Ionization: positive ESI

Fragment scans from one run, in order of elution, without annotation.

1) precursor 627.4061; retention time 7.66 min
M/Z;rel. int. %
85.1020;1
89.0594;4
131.0705;1
133.0845;4
177.1130;4
199.1319;1
221.1400;2
232.1294;1
243.1492;1
265.1657;1
298.2822;1
309.2780;1
311.2946;39
312.2986;9
616.4105;2
616.9249;1
624.0363;3
624.4005;2
624.9246;6
625.4232;8
627.4007;100

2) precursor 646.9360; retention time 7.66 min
M/Z;rel. int. %
89.0592;7
117.0918;4
133.0849;10
175.1326;6
177.1123;9
184.0692;3
199.1302;4
221.1390;3
283.2640;5
309.2848;7
311.2945;100
312.2972;24
313.2990;4
321.2402;7
507.2768;5
551.3080;3
595.3425;3
616.9124;4
638.4318;7
638.9232;7
639.9370;3
643.4818;9
643.9220;5
644.4843;4
644.9602;5
646.9344;36

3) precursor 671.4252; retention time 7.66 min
M/Z;rel. int. %
85.0624;1
85.0959;1
89.0595;5
103.0768;1
121.1005;1
133.0874;2
149.1345;1
166.0897;2
177.1081;2
179.1394;1
210.1135;1
309.2854;4
311.2184;1
311.2940;27
312.2971;7
322.2421;1
329.1922;2
387.2755;1
415.2324;1
499.2867;1
627.4125;2
638.9180;1
660.4437;2
661.4429;2
667.8996;1
668.4173;4
668.5081;1
668.9532;8
669.4498;9
669.5460;1
671.4266;100

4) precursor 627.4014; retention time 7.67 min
M/Z;rel. int. %
89.0599;1
133.0855;3
144.0784;1
155.0999;1
166.0912;1
177.1117;1
188.1050;1
199.1333;1
221.1392;2
232.1288;1
254.1412;1
283.2638;1
311.2938;20
312.2995;4
313.3006;1
377.2184;1
616.4079;3
616.9077;1
617.4177;1
623.8928;1
624.0368;2
624.3961;1
624.9205;9
625.4266;8
627.4011;100

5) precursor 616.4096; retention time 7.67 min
M/Z;rel. int. %
89.0593;17
133.0841;10
177.1158;4
188.1047;4
210.1182;6
225.9294;7
229.9213;3
232.1288;5
243.9388;3
245.9332;3
247.9328;5
254.1440;3
276.1534;3
289.9401;5
309.2843;6
311.2953;100
312.2979;33
313.2964;5
343.2475;7
351.9554;4
355.3203;4
387.2650;5
393.9695;7
413.9761;6
421.2328;3
425.3344;3
455.9872;5
475.9930;7
477.9932;5
483.2935;3
540.0100;17
613.4262;22
613.8958;4
614.4376;10
616.4095;5

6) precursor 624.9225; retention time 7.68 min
M/Z;rel. int. %
245.9349;2
311.2939;10
312.2979;2
331.9552;2
475.9937;2
477.9899;3
540.0076;7
558.0153;3
622.0292;100
623.0323;16
624.9249;4

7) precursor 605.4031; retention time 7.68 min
M/Z;rel. int. %
89.0588;9
102.0670;3
133.0866;12
155.0979;4
175.0931;3
177.1116;6
221.1381;6
267.2627;2
309.2845;3
311.2945;100
312.2985;24
313.3040;5
355.3221;2
594.3972;4
594.8978;3
595.3998;3
601.4357;2
602.3774;4
602.4335;26
602.9070;12
603.4213;18

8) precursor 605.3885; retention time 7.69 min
M/Z;rel. int. %
87.0453;1
89.0586;3
133.0857;4
144.0768;1
166.0919;1
177.1123;2
199.1251;1
210.1152;1
221.1398;1
254.1427;1
276.1571;1
309.1906;1
309.2778;1
311.2948;20
312.2987;5
365.2568;1
594.3951;2
594.8987;2
595.4041;1
601.4274;1
601.8790;1
602.3693;1
602.4345;6
602.9078;8
603.4139;6
605.3877;100

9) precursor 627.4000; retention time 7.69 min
M/Z;rel. int. %
81.0731;1
89.0588;1
133.0856;3
177.1144;1
178.1187;1
221.1408;1
232.1290;1
283.2612;1
299.1956;1
309.2825;1
311.2937;19
312.2974;6
313.3008;2
365.7741;1
373.1918;1
377.2117;1
425.3401;1
439.3582;1
443.3600;1
483.3762;1
616.4120;2
616.9000;1
623.8930;1
624.0344;3
624.3911;2
624.9219;10
625.0311;1
625.4296;6
627.4006;100

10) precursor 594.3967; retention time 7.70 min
M/Z;rel. int. %
89.0592;14
133.0867;12
144.0767;5
166.0891;7
177.1139;7
188.1037;11
210.1174;7
221.1392;3
232.1298;5
254.1409;2
309.2780;6
311.2945;100
312.2997;21
313.3051;2
321.2354;2
343.2487;3
365.2594;3
590.8657;4
591.3647;9
591.8690;4
592.3685;5
594.4014;2

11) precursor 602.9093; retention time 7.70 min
M/Z;rel. int. %
87.0415;6
89.0600;8
133.0854;7
144.0809;3
223.1437;4
276.1511;4
309.2777;6
311.2953;100
312.2980;28
343.2484;5
353.2072;3
365.2696;3
377.2163;3
393.3515;3
426.3524;3
454.3937;3
583.4269;4
594.3937;13
594.9062;3
595.4007;3
599.4067;6
599.4382;7
599.9047;6
600.3482;5
600.3893;3
600.4518;9
602.9070;32

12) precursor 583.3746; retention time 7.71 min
M/Z;rel. int. %
89.0595;2
133.0851;2
166.0904;1
177.1110;2
199.1295;1
210.1167;1
221.1430;1
254.1406;1
311.2944;19
312.2969;5
365.2553;1
439.2469;1
572.3838;1
572.8855;2
573.3846;1
579.8666;1
580.3560;1
580.8950;3
581.3930;4
583.3746;100
